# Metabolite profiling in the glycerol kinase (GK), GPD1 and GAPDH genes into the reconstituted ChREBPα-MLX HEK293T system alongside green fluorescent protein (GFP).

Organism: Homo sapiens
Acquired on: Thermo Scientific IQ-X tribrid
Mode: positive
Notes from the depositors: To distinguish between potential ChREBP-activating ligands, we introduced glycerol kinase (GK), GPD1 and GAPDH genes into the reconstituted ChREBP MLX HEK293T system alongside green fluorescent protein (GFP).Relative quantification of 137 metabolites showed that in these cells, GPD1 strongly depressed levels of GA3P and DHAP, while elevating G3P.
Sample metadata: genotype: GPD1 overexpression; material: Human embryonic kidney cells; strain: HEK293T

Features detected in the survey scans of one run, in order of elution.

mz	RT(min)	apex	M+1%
175.108	3.92	7.9e4	-
233.153	3.95	6.6e5	-
158.118	3.95	5.5e5	-
173.081	3.95	4.4e5	8
124.087	3.95	3.7e5	-
422.214	3.95	2.4e5	16
219.098	3.95	2.2e5	-
201.087	3.95	2.1e5	-
85.029	3.95	2.1e5	-
269.125	3.95	1.9e5	-
328.097	3.95	1.7e5	-
114.060	3.95	1.4e5	-
248.094	3.95	1.3e5	-
72.081	3.95	1.2e5	-
137.059	3.95	1.2e5	-
713.373	3.95	1.1e5	44
310.148	3.95	8.4e4	-
231.098	3.95	8.2e4	-
106.050	3.95	7.9e4	-
248.150	3.95	7.0e4	-
231.225	3.95	6.4e4	-
318.167	3.95	6.3e4	-
383.218	3.95	5.6e4	-
71.050	3.95	5.6e4	-
207.998	3.95	5.2e4	-
97.040	3.95	4.5e4	-
570.458	3.95	4.3e4	-
382.173	3.95	4.2e4	-
228.232	3.95	4.1e4	-
424.364	3.95	3.4e4	-
115.063	3.97	6.0e5	5
86.071	3.97	1.8e5	-
136.048	3.97	1.4e5	-
366.096	3.97	1.3e5	-
325.155	3.97	1.3e5	-
199.144	3.97	9.5e4	-
182.081	3.97	8.6e4	-
152.022	4.00	2.1e5	-
114.072	4.00	1.8e5	-
228.122	4.00	1.3e5	-
350.121	4.00	6.2e4	-
114.075	4.00	5.9e4	-
268.118	4.00	4.1e4	-
115.087	4.02	1.8e5	-
214.144	4.02	7.2e4	-
284.332	4.02	4.7e4	-
345.112	4.02	4.0e4	-
162.022	4.05	4.9e5	5
207.124	4.05	1.2e5	-
311.127	4.05	5.9e4	-
126.066	4.07	2.5e5	-
274.165	4.07	1.9e5	12
279.132	4.07	1.1e5	-
355.173	4.07	1.0e5	-
176.128	4.07	5.8e4	-
212.128	4.07	3.3e4	-
203.103	4.10	6.1e5	9
186.076	4.10	1.6e5	-
242.114	4.10	1.4e5	-
260.124	4.10	9.8e4	-
250.129	4.10	7.7e4	-
206.103	4.10	4.7e4	-
250.988	4.10	4.5e4	-
219.080	4.10	3.4e4	-
158.081	4.13	6.6e5	8
342.170	4.13	2.5e5	12
210.076	4.13	4.6e4	-
201.124	4.15	3.8e5	11
239.095	4.15	3.5e5	-
975.384	4.15	2.6e5	29
237.091	4.15	1.7e5	-
208.170	4.15	1.6e5	-
239.088	4.15	1.5e5	-
455.218	4.15	1.4e5	23
195.113	4.15	6.7e4	-
239.084	4.15	5.7e4	-
240.124	4.15	3.8e4	-
737.286	4.18	5.1e5	30
715.304	4.18	4.3e5	31
753.260	4.18	4.1e5	30
450.194	4.18	2.5e5	20
131.118	4.18	1.4e5	-
953.403	4.18	1.2e5	40
409.212	4.18	9.7e4	-
991.358	4.18	7.9e4	51
332.146	4.18	7.9e4	-
297.160	4.18	7.0e4	-
475.190	4.18	5.6e4	-
239.129	4.18	5.5e4	-
234.134	4.18	4.9e4	-
566.239	4.18	4.4e4	-
119.300	4.18	3.8e4	-
491.193	4.18	3.4e4	-
119.303	4.18	3.3e4	-
192.069	4.20	3.0e5	-
162.113	4.20	2.0e5	-
227.114	4.20	1.3e5	-
226.180	4.20	1.2e5	-
404.172	4.20	1.2e5	-
167.070	4.20	5.6e4	-
